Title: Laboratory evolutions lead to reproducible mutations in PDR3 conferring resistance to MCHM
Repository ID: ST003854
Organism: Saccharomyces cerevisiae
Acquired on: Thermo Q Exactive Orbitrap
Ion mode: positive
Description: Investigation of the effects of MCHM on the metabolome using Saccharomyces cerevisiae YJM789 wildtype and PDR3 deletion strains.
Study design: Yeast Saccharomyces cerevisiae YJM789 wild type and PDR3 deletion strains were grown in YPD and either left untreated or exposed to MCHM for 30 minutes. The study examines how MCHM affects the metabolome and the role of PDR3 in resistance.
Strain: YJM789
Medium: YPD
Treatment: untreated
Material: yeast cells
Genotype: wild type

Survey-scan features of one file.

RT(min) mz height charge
3.82 126.972 3.3e5 -
3.82 168.999 2.4e5 -
3.82 171.025 1.8e5 -
3.82 166.955 1.3e5 -
3.82 253.953 1.1e5 -
3.82 193.999 1.0e5 -
3.82 166.983 8.7e4 -
3.82 380.887 8.7e4 -
3.82 124.957 8.3e4 -
3.82 141.114 8.2e4 -
3.83 167.999 1.8e6 -
3.83 125.530 1.5e6 -
3.83 165.983 6.8e5 -
3.83 137.038 6.5e5 -
3.83 181.978 4.7e5 -
3.83 130.967 3.3e5 -
3.83 251.960 2.5e5 -
3.83 169.998 2.3e5 -
3.83 190.999 1.7e5 -
3.83 193.007 1.6e5 -
3.83 172.997 1.5e5 -
3.83 197.012 1.3e5 -
3.83 156.508 1.1e5 -
3.83 743.116 1.1e5 -
3.83 209.999 9.3e4 -
3.83 392.288 8.1e4 -
3.85 276.897 1.6e5 -
3.85 177.967 1.3e5 -
3.85 253.141 1.2e5 -
3.85 181.051 1.2e5 -
3.85 285.965 1.2e5 -
3.85 115.527 1.0e5 -
3.85 172.989 9.9e4 -
3.85 166.004 9.8e4 -
3.85 238.015 9.6e4 -
3.85 234.133 9.5e4 -
3.85 222.017 9.0e4 -
3.85 170.981 8.8e4 -
3.86 127.039 1.1e6 -
3.86 165.076 9.3e5 -
